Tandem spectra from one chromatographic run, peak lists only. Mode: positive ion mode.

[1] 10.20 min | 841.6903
top, above 50% of base peak: [841.690]
high, 20-50%: [184.074]
mid, 5-20%: [319.223 / 521.456 / 549.490 / 585.447 / 653.552 / 657.584 / 658.581]
low, below 5%: [309.278 / 522.455 / 524.480 / 547.468 / 559.437 / 564.469 / 575.504 / 586.452 / 603.534 / 613.482 / 654.554 / 655.573 / 839.671]

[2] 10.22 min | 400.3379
top, above 50% of base peak: [184.074]
high, 20-50%: [264.267]
mid, 5-20%: [124.999 / 185.078 / 236.237 / 250.252]
low, below 5%: [117.962 / 265.276]

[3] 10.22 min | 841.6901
top, above 50% of base peak: [841.691]
high, 20-50%: [184.074]
mid, 5-20%: [319.225 / 521.459 / 549.493 / 585.448 / 657.582 / 658.583]
low, below 5%: [309.281 / 522.455 / 523.476 / 524.480 / 547.473 / 550.484 / 575.502 / 603.534 / 613.478 / 653.548 / 654.553 / 655.566 / 659.589 / 839.655]

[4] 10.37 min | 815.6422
top, above 50% of base peak: [184.073]
mid, 5-20%: [185.076 / 495.442 / 631.564]
low, below 5%: [812.603]

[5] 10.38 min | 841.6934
top, above 50% of base peak: [841.690]
mid, 5-20%: [184.074 / 319.224 / 521.456 / 549.492 / 585.450 / 657.584]
low, below 5%: [309.278 / 320.228 / 321.240 / 522.461 / 523.469 / 524.474 / 559.438 / 563.480 / 564.472 / 575.504 / 586.449 / 613.489 / 653.554 / 658.581 / 839.671]

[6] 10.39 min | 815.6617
top, above 50% of base peak: [184.073]
mid, 5-20%: [185.075 / 495.440 / 815.672]
low, below 5%: [146.982 / 521.454 / 631.565 / 812.608]

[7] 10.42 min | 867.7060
top, above 50% of base peak: [867.705]
mid, 5-20%: [184.072 / 283.999 / 309.279 / 319.224 / 547.476 / 549.489 / 575.508 / 576.503 / 605.547 / 606.555 / 865.695]
low, below 5%: [265.255 / 266.994 / 277.219 / 548.483 / 550.493 / 585.453 / 587.474 / 589.476 / 611.475 / 613.481]

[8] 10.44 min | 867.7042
top, above 50% of base peak: [867.706]
mid, 5-20%: [184.074 / 284.001 / 309.278 / 310.287 / 549.486 / 575.508 / 585.447 / 589.483 / 605.552 / 865.691]
low, below 5%: [266.995 / 282.004 / 319.222 / 547.477 / 550.494 / 551.494 / 573.489 / 576.505 / 590.585 / 606.559 / 611.467]

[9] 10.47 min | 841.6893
top, above 50% of base peak: [841.689]
mid, 5-20%: [184.074 / 319.224 / 521.453 / 549.488 / 585.451 / 657.577 / 839.670]
low, below 5%: [309.283 / 320.226 / 522.459 / 523.476 / 524.477 / 525.482 / 550.490 / 561.449 / 563.469 / 564.471 / 575.505 / 586.454 / 613.479 / 658.586]

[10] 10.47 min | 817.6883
top, above 50% of base peak: [184.073]
high, 20-50%: [815.671 / 817.689]
mid, 5-20%: [185.076 / 631.568 / 814.633]
low, below 5%: [521.460 / 523.473]

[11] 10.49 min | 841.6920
top, above 50% of base peak: [841.688]
mid, 5-20%: [319.224 / 521.457 / 585.448 / 657.585 / 839.674]
low, below 5%: [184.073 / 265.173 / 309.281 / 320.227 / 321.233 / 522.459 / 523.473 / 524.482 / 549.487 / 563.471 / 564.466 / 575.503 / 586.451 / 603.533 / 613.477 / 614.484]

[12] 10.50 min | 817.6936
top, above 50% of base peak: [184.073]
high, 20-50%: [817.686]
mid, 5-20%: [185.077 / 523.475 / 631.569 / 814.633 / 815.672]
low, below 5%: [521.457]

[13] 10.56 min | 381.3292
top, above 50% of base peak: [184.074]
mid, 5-20%: [86.098 / 125.000 / 185.077 / 236.237 / 264.268]
low, below 5%: [201.164]

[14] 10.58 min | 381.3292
top, above 50% of base peak: [184.073]
mid, 5-20%: [125.001 / 184.031 / 185.075 / 236.237 / 237.240 / 250.254]

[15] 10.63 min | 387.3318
top, above 50% of base peak: [184.073 / 236.237]
mid, 5-20%: [86.097 / 125.000 / 237.241 / 250.252]
low, below 5%: [185.074 / 264.270]

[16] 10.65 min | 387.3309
top, above 50% of base peak: [184.073 / 236.238]
mid, 5-20%: [86.097 / 125.001 / 237.241 / 250.253]
low, below 5%: [185.078 / 264.271 / 354.373]

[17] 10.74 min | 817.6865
top, above 50% of base peak: [184.074 / 817.689]
high, 20-50%: [521.455 / 815.671]
mid, 5-20%: [185.076 / 522.459 / 523.471 / 524.476 / 547.477 / 549.489 / 563.468 / 577.516 / 814.633]
low, below 5%: [575.494 / 603.540 / 631.562]

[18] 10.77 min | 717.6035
top, above 50% of base peak: [717.602]
mid, 5-20%: [111.118 / 184.076 / 239.236 / 489.399 / 573.499 / 577.519 / 578.519 / 579.539]
low, below 5%: [155.147 / 439.383 / 545.460 / 715.591]

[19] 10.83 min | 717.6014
top, above 50% of base peak: [717.599]
mid, 5-20%: [184.072 / 411.342 / 439.377 / 461.363 / 495.436 / 523.478 / 575.500 / 577.521 / 715.589]
low, below 5%: [468.411 / 524.473 / 578.511]

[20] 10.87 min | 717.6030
top, above 50% of base peak: [717.600]
mid, 5-20%: [184.074 / 439.377 / 523.475 / 524.476 / 578.526]
low, below 5%: [121.101 / 239.233 / 440.386 / 447.352 / 461.365 / 467.414 / 475.378 / 545.467 / 577.521 / 715.579]

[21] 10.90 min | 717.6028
top, above 50% of base peak: [717.603]
mid, 5-20%: [184.073 / 439.380 / 440.381 / 461.363 / 467.413 / 577.527]
low, below 5%: [95.087 / 327.285 / 453.397 / 489.398 / 523.481 / 573.481]

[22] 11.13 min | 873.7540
top, above 50% of base peak: [573.488 / 575.501]
high, 20-50%: [574.491 / 576.504 / 577.522 / 601.520 / 602.523]
mid, 5-20%: [237.221 / 261.221 / 263.236 / 265.253 / 311.259 / 337.274 / 339.288 / 578.524 / 589.489 / 591.499 / 599.504 / 603.525 / 855.744 / 870.571 / 870.730]

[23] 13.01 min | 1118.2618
top, above 50% of base peak: [309.278 / 1118.256]
high, 20-50%: [310.282]
mid, 5-20%: [265.254 / 1115.310 / 1115.783 / 1116.288]

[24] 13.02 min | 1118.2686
top, above 50% of base peak: [309.278 / 1118.254]
high, 20-50%: [310.282]
mid, 5-20%: [265.255 / 309.236 / 481.257 / 1115.772 / 1116.291]
low, below 5%: [437.239 / 745.478 / 1115.294]

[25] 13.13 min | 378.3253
top, above 50% of base peak: [184.074]
high, 20-50%: [236.237]
mid, 5-20%: [124.999 / 237.242 / 250.252]
low, below 5%: [86.096 / 185.072 / 354.375]

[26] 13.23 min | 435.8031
top, above 50% of base peak: [184.073]
mid, 5-20%: [86.098 / 125.000 / 185.078 / 236.233 / 255.008 / 256.003 / 258.006 / 273.017 / 274.016 / 279.139 / 280.139 / 405.286]
low, below 5%: [214.941 / 270.016 / 286.151 / 405.786 / 414.289 / 415.295 / 423.802]

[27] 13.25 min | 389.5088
top, above 50% of base peak: [184.073]
high, 20-50%: [236.236]
mid, 5-20%: [124.999 / 185.075 / 237.240 / 250.249 / 264.273]
low, below 5%: [251.258]

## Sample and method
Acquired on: maXis
Study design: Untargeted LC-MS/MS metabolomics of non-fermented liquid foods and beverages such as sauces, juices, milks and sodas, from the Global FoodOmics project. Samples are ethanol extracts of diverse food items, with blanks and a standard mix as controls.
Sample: run type: blank; method: C18 RP-UHPLC, positive mode, maXis Impact
Dataset: GFOP - Food - Plate8 normalLQ
